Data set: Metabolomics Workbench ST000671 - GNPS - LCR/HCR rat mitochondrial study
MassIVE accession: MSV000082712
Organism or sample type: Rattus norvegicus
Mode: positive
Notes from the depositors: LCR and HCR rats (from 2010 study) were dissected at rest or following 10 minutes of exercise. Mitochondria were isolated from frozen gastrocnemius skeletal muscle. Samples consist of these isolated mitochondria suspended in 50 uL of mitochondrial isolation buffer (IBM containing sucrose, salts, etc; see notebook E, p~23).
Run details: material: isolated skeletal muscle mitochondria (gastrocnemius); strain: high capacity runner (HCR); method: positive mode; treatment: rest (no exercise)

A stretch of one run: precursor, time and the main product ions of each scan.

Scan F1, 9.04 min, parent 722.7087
**0-5%** 59.0636; 277.2158; 579.5205; 663.4402; 687.6177; 687.6351; 705.4243; 705.4500; 705.5914
**5-25%** 581.5388; 704.6830; 705.4773
**25-60%** 607.5698
**60-100%** 722.7167

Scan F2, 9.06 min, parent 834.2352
**5-25%** 281.0471; 283.0513
**25-60%** 355.0659; 357.0624
**60-100%** 184.0746; 834.2321

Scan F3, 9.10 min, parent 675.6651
**0-5%** 658.6357
**5-25%** 360.3509; 675.6644
**60-100%** 640.6263

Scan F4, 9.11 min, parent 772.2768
**5-25%** 184.0712; 207.0346; 221.0784; 221.0904; 281.0483; 295.1117; 469.6574; 610.9052; 611.8651; 612.8761; 755.6301
**25-60%** 369.1214; 611.8798
**60-100%** 772.2711

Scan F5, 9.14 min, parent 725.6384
**0-5%** 335.2265; 361.2619; 414.2674
**5-25%** 59.0639; 542.4761
**25-60%** 335.1278; 413.2661
**60-100%** 725.6357

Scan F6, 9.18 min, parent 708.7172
**5-25%** 89.0604; 133.0859; 177.1118; 233.1915; 277.2139; 321.2416; 579.3437; 647.4363; 673.6144
**60-100%** 691.4609; 708.7208

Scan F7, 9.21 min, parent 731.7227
**0-5%** 658.6224; 713.6071; 713.6802; 714.5831
**5-25%** 74.0984; 360.3532
**60-100%** 184.0733; 640.6287

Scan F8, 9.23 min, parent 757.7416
**0-5%** 55.0574; 83.0872; 338.2446
**5-25%** 337.2420; 697.5852
**25-60%** 100.1131
**60-100%** 757.7418

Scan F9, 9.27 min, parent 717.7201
**0-5%** 347.1744; 403.2484
**5-25%** 60.0613; 60.0848; 576.4991; 602.5291
**25-60%** 259.2069; 459.3016
**60-100%** 59.0623; 184.0736

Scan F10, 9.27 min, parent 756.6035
**0-5%** 100.1118; 365.1460; 365.1797; 366.1446; 397.2864; 483.3605; 551.5002; 696.6234
**5-25%** 184.0711
**25-60%** 337.2399; 696.5869
**60-100%** 756.6027

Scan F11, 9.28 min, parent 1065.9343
**0-5%** 360.3583; 675.6420
**5-25%** 149.0248; 483.4571; 640.6098; 651.5368; 675.6599; 675.6878
**25-60%** 1065.9364
**60-100%** 391.2892; 640.6323

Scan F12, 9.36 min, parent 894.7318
**0-5%** 83.0877; 807.5728
**5-25%** 100.1130
**60-100%** 894.7293

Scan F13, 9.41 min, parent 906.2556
**0-5%** 147.0663; 207.0336; 221.0760; 221.0888; 267.0032; 281.0544; 295.1060; 369.1173; 415.0389; 549.0135
**5-25%** 341.0150; 355.0678; 429.0856
**60-100%** 906.2601

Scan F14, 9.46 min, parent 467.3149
**5-25%** 109.1032; 119.0837; 161.1295; 175.1441; 201.0835; 217.1881; 221.1088; 235.0897; 237.1142; 251.1297; 275.1294; 297.1526; 435.2852
**60-100%** 197.0809

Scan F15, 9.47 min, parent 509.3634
**0-5%** 89.1126; 109.0998; 121.0975; 149.1342; 151.0679; 154.0673; 163.1496; 169.0796; 299.2743; 367.2178; 477.3351
**5-25%** 325.2980
**25-60%** 197.0826
**60-100%** 509.3599

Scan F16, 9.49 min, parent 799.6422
**0-5%** 167.0267; 184.0671; 200.0950; 363.1862; 391.2652; 451.4239; 534.5002; 756.4813
**5-25%** 197.0799; 198.0841; 199.0818; 391.2860; 392.2849
**60-100%** 799.6377

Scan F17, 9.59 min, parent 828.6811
**0-5%** 146.9807; 184.0763; 196.0779; 513.2333; 741.4636; 811.6652; 825.9017
**5-25%** 211.0961; 623.5093
**60-100%** 645.4847; 769.4749; 828.6877

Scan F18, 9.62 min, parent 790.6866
**5-25%** 491.4098; 493.4241; 495.4389; 517.4199; 545.4549; 573.4866; 575.5012; 605.5530; 756.5483; 772.5422; 773.6627
**25-60%** 649.5173
**60-100%** 184.0732; 790.6880

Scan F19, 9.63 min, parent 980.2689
**0-5%** 147.0644; 207.0300; 221.0834; 295.1002; 400.9804; 655.4773; 963.2446
**5-25%** 281.0504; 341.0162; 355.0689; 429.0853; 503.1023; 963.7291
**60-100%** 980.2758

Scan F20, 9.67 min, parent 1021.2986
**0-5%** 59.0632
**60-100%** 1021.3019

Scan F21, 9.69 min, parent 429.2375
**5-25%** 103.1305; 163.1157; 165.0873; 317.1786
**60-100%** 429.2396

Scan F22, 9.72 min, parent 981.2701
**0-5%** 281.0614; 429.0789; 429.0950; 651.5299; 964.7653
**5-25%** 221.0834; 291.2298; 504.1072; 655.5010; 963.6934; 964.7086; 964.7484
**25-60%** 963.7309
**60-100%** 981.2825

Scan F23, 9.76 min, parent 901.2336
**0-5%** 254.3158; 612.9095; 613.8775
**5-25%** 595.7717; 596.7722; 597.7697; 612.8846
**60-100%** 901.2335

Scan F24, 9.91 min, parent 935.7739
**0-5%** 59.0601; 59.0653; 806.4850; 850.6796
**5-25%** 750.4410; 850.7124; 875.6820; 927.1494
**60-100%** 935.7749

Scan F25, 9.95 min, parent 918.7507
**0-5%** 251.1788; 313.2617; 597.4858; 599.5012; 603.5566; 623.4998; 651.5156; 853.5341; 915.8470
**5-25%** 573.4844; 645.4995; 885.6600; 901.7304
**60-100%** 918.7477

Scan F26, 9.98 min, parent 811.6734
**0-5%** 124.9996; 753.5939
**25-60%** 184.0724
**60-100%** 811.6719

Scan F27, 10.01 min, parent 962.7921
**0-5%** 59.0616; 100.1102; 651.5333; 863.6621; 875.7191; 876.7189; 877.6803; 902.7186; 902.7421; 904.7303; 945.7451; 945.7733
**5-25%** 877.7137
**60-100%** 962.8006

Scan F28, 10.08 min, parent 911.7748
**0-5%** 59.0628; 88.1144; 627.5200; 810.6190; 826.7098; 829.5580
**5-25%** 594.2532; 818.5035; 826.6806; 832.5262
**60-100%** 911.7702

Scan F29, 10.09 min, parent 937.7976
**0-5%** 59.0626; 59.0727; 291.2307; 587.4914; 655.5167; 806.5955; 852.6855; 877.6445; 877.7025; 901.6716
**5-25%** 852.7236
**60-100%** 937.7896

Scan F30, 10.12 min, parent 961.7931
**0-5%** 59.0657; 876.7364; 901.7278; 901.7570; 903.7273
**5-25%** 876.6764; 901.6960; 903.7552
**60-100%** 961.7928

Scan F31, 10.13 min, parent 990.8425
**0-5%** 59.0691; 100.1120; 826.7050; 877.7271; 904.7332; 905.7141; 905.7672; 931.6508; 954.6233; 973.7533
**5-25%** 88.1137
**60-100%** 990.8291

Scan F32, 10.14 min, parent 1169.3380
**0-5%** 59.0608
**5-25%** 799.5042
**60-100%** 1169.3337

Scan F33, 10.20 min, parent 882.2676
**0-5%** 581.8375; 599.4852
**5-25%** 576.8145; 577.8148; 578.8126; 579.8111; 579.8322; 580.8162; 609.8627; 610.8748; 612.8842; 863.7515; 877.7352
**60-100%** 882.2659

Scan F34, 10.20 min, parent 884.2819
**0-5%** 580.7930; 581.8425; 585.4993; 611.5035; 612.8850
**5-25%** 537.4708; 580.8264; 581.8260; 611.8721
**25-60%** 579.8208
**60-100%** 884.2847

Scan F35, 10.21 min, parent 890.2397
**0-5%** 59.0657
**60-100%** 890.2439

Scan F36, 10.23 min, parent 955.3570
**5-25%** 83.0866; 88.1133; 601.5344; 605.5376; 672.4852
**60-100%** 100.1126

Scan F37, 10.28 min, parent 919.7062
**0-5%** 612.8912; 615.8913
**25-60%** 613.8898
**60-100%** 614.8933; 919.7108

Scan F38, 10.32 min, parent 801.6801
**0-5%** 184.0672; 523.4634; 551.5020; 783.5739
**25-60%** 219.1769
**60-100%** 801.6905

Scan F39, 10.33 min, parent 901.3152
**5-25%** 552.5017; 553.5114; 577.5134; 578.5142; 579.5200; 596.8607; 602.5204; 612.8875; 626.5159; 627.5228; 883.7676
**25-60%** 603.5332; 901.3196
**60-100%** 601.5166

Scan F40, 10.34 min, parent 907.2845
**0-5%** 100.1103; 102.1258; 605.8484; 624.5208
**5-25%** 601.5142; 604.8315; 604.8486
**60-100%** 907.2866

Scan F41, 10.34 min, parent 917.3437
**0-5%** 614.8953
**5-25%** 611.8779
**25-60%** 613.8926
**60-100%** 612.8854; 917.3446

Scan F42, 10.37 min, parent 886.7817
**0-5%** 537.4967; 551.4981; 585.4849; 587.4958; 601.5270; 613.5363; 868.8232; 879.7308; 879.7427
**5-25%** 589.5043; 591.5299; 599.5000; 869.7672
**60-100%** 886.7770

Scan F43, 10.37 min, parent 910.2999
**0-5%** 609.8397; 612.8926; 651.5242
**5-25%** 565.5174; 605.8319; 606.8430; 608.8601; 609.8711; 610.8705; 611.8772; 623.4954; 637.5130
**25-60%** 607.8527
**60-100%** 910.3030

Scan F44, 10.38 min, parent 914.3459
**0-5%** 614.8945
**5-25%** 608.8630; 613.8904
**25-60%** 612.8849
**60-100%** 609.8649; 610.8706; 611.8778

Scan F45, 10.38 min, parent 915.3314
**0-5%** 614.8964
**5-25%** 609.8632; 613.8898
**25-60%** 610.8722; 611.8784; 612.8837
**60-100%** 915.3310

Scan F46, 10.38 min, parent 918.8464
**5-25%** 612.8846; 614.8963
**60-100%** 613.8902

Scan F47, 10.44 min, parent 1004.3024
**0-5%** 921.3210; 986.8095
**5-25%** 102.1275; 103.1316
**25-60%** 919.2733
**60-100%** 922.3006; 1004.3015

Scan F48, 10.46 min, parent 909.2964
**0-5%** 611.8730; 612.8541; 612.8930; 650.5312; 651.5278; 905.7812
**5-25%** 604.8378; 605.8464; 606.8431; 607.8530; 608.8578; 609.8674; 610.8750
**60-100%** 909.2954

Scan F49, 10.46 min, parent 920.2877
**0-5%** 612.8854; 616.8989; 632.8589
**25-60%** 613.8907
**60-100%** 614.8938; 615.8963

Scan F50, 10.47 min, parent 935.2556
**0-5%** 100.1098; 102.1272; 588.5333; 602.5192; 630.9031; 649.5157; 651.5173; 693.3681; 916.9596
**5-25%** 614.8915; 629.9197
**60-100%** 935.2453

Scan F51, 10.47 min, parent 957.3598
**0-5%** 673.5082; 673.5247; 700.5558; 953.7200
**5-25%** 59.0642; 100.1117; 672.5013; 699.5153; 699.5270
**60-100%** 957.3728

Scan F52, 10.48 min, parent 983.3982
**0-5%** 83.0816; 100.1280; 101.1169
**5-25%** 88.1140; 100.1128; 637.5660; 696.4897; 925.3106
**25-60%** 698.5232; 923.3153
**60-100%** 983.3982

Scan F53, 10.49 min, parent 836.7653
**0-5%** 313.2794; 341.3024; 819.7409
**5-25%** 184.0722; 535.4713; 537.4805; 549.4929; 551.5101; 565.5137; 577.5153; 579.5365
**25-60%** 563.5026; 651.5318
**60-100%** 836.7682

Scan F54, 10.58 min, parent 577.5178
**0-5%** 89.0598; 133.0825; 210.1192; 234.1934; 265.2488; 277.2147; 278.2206; 321.2488; 413.2707; 448.2585; 448.2755; 575.6583
**5-25%** 560.3840
**60-100%** 577.5165

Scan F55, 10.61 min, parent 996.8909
**0-5%** 100.1143; 291.2328; 605.5490; 882.7278
**5-25%** 88.1128; 883.7609; 911.7823; 936.7206; 979.6849; 979.7174
**25-60%** 914.7600
**60-100%** 996.8828

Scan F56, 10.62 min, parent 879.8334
**5-25%** 264.2457; 607.5692; 651.5120; 862.7668
**25-60%** 576.5042; 582.5425; 604.5349
**60-100%** 577.5081; 578.5165; 579.5269; 580.5355; 581.5383; 605.5386; 606.5480

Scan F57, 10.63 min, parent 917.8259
**0-5%** 59.0635; 589.5455; 611.8728; 617.5555; 618.5472; 618.5738; 619.5625; 629.5482; 899.7471
**5-25%** 612.8826; 613.8849; 620.5782; 907.7697
**60-100%** 917.8206

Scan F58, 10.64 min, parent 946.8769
**0-5%** 88.0785; 100.1117; 609.8754; 610.8757; 611.8937; 613.8927; 641.9176; 643.9283; 644.9245; 644.9648; 645.9384
**5-25%** 88.1138; 642.9308
**60-100%** 946.8712

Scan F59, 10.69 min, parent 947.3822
**5-25%** 100.1105; 610.8745; 613.8860; 644.9280; 647.4728
**25-60%** 645.9617
**60-100%** 611.8817; 642.9455; 643.9285

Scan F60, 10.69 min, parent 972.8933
**0-5%** 88.1130; 847.5428; 847.5717; 887.7371; 887.7804; 890.7561; 890.7835; 907.5941; 914.7773; 955.5847; 955.6196; 955.6501
**5-25%** 100.1136
**60-100%** 972.8870

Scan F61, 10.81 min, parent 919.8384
**0-5%** 59.0626; 591.5610; 617.5507; 620.5566; 632.5623; 829.6408; 859.7108
**5-25%** 604.5389; 613.8907
**25-60%** 614.8940
**60-100%** 919.8340

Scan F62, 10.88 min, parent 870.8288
**0-5%** 579.5392; 783.5722
**5-25%** 580.5364
**25-60%** 581.5403; 582.5402; 583.5448
**60-100%** 870.8254

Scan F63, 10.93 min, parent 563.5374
**0-5%** 102.1295; 265.2509; 413.2625; 461.2074; 476.2941; 503.2567
**5-25%** 88.1139
**60-100%** 563.5324

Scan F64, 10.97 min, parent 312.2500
**5-25%** 89.0610; 95.0505; 121.0629; 221.1169; 234.9429; 270.1404
**25-60%** 183.0969; 216.9340; 295.1930
**60-100%** 165.0909; 183.1078; 312.2508

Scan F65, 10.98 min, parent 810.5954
**0-5%** 321.2300; 751.5364
**5-25%** 184.0738
**60-100%** 810.5956

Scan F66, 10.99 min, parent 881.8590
**0-5%** 551.5071; 552.4953
**5-25%** 593.5493; 607.5626
**25-60%** 579.5338; 594.5531; 608.5682
**60-100%** 580.5380

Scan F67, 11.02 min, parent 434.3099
**5-25%** 254.9120; 268.8897; 286.8937; 373.9724
**25-60%** 102.1301; 351.2119; 356.9256
**60-100%** 88.1134; 296.9102; 356.9437; 434.3067

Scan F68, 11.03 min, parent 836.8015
**0-5%** 268.2999; 563.5358; 565.5264; 818.5862
**5-25%** 184.0740
**25-60%** 651.5310; 836.8013
**60-100%** 551.5044; 579.5340

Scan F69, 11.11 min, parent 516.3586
**0-5%** 209.1149; 277.2126
**5-25%** 73.0296; 143.0176; 165.0852; 233.1875; 315.1748; 329.2063; 330.2105
**25-60%** 88.1126; 102.1253; 456.2585
**60-100%** 359.2072; 471.3310

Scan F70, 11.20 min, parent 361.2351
**5-25%** 88.1167; 145.0489; 163.0663; 180.9743; 240.9818; 240.9985; 278.9529; 300.8842; 300.9208; 301.0400; 301.0877; 301.2021; 342.9153
**60-100%** 361.2340

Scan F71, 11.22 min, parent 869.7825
**0-5%** 184.0688; 582.5421; 601.5127; 601.5312; 627.5185; 784.5798; 784.5928; 804.5023; 809.5905; 811.6113
**5-25%** 580.5292; 581.5467; 782.5710
**60-100%** 869.7923

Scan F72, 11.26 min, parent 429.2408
**0-5%** 103.1310; 272.1523; 368.9532
**5-25%** 102.1258
**60-100%** 429.2393

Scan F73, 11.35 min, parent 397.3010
**0-5%** 59.0637
**5-25%** 88.1149; 258.9310; 285.1618; 339.1557
**25-60%** 276.9429
**60-100%** 336.9698

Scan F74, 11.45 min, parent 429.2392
**0-5%** 165.0871
**60-100%** 429.2419

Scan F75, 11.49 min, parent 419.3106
**0-5%** 71.0866; 128.9521; 314.9618
**5-25%** 358.9770
**25-60%** 88.1124; 149.0232; 340.9396; 358.9507
**60-100%** 419.3163

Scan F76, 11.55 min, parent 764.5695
**0-5%** 88.1131; 102.1280; 184.0735
**5-25%** 579.5344; 623.4991
**60-100%** 764.5669

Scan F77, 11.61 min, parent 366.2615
**0-5%** 204.0570; 296.9203
**5-25%** 201.0464
**25-60%** 88.1127
**60-100%** 279.0923

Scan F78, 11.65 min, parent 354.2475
**5-25%** 104.9910; 186.9950; 268.9936; 271.9753
**25-60%** 107.9679
**60-100%** 88.1128

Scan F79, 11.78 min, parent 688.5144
**0-5%** 133.0860; 177.1073; 177.1178; 221.1425
**5-25%** 503.3036; 671.4985
**60-100%** 688.5189

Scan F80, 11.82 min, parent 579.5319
**0-5%** 579.2592; 579.3224
**5-25%** 579.2987; 579.3575; 579.3928; 579.4229
**60-100%** 579.5330

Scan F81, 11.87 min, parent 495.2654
**5-25%** 102.1273; 495.2671
**60-100%** 413.2659

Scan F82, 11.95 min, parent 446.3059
**5-25%** 88.1116; 107.9670; 180.9802; 316.1788; 341.9852; 385.9072; 385.9766; 429.3207
**25-60%** 317.1910; 367.9207; 428.8851; 429.3017
**60-100%** 341.9714; 405.3036

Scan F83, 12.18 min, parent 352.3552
**0-5%** 102.1264; 121.0911; 279.0878; 291.9640
**5-25%** 88.1137
**60-100%** 352.3557

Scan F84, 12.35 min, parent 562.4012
**0-5%** 102.1248; 149.0237; 182.9986; 502.0890; 502.1143; 545.3639; 545.3936
**5-25%** 88.1113; 502.0416; 502.1870; 502.2551; 504.1991; 545.1431
**60-100%** 562.3988

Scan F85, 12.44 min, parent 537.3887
**0-5%** 281.0568; 477.1951; 504.1086; 520.1267
**5-25%** 282.0544
**60-100%** 537.3929

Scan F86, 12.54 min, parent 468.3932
**0-5%** 102.1312
**5-25%** 88.1121
**25-60%** 451.3649
**60-100%** 283.1748

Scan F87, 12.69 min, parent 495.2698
**0-5%** 102.1263; 103.1292
**25-60%** 495.2715
**60-100%** 413.2650

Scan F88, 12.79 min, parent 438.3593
**0-5%** 102.1281
**5-25%** 88.1144; 100.1135
**60-100%** 438.3572

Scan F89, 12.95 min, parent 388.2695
**0-5%** 129.0594; 133.0844; 355.0709; 371.1669
**5-25%** 88.1143; 89.0635; 102.1277; 327.9482; 327.9781
**60-100%** 371.2256; 371.3136

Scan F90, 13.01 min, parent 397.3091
**5-25%** 88.1134; 296.1890
**25-60%** 59.0683; 128.9523; 339.1641
**60-100%** 276.9470; 336.9628; 336.9797

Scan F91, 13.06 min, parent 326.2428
**0-5%** 265.9877
**5-25%** 107.9676; 265.9503
**25-60%** 88.1116; 309.2277
**60-100%** 326.2433
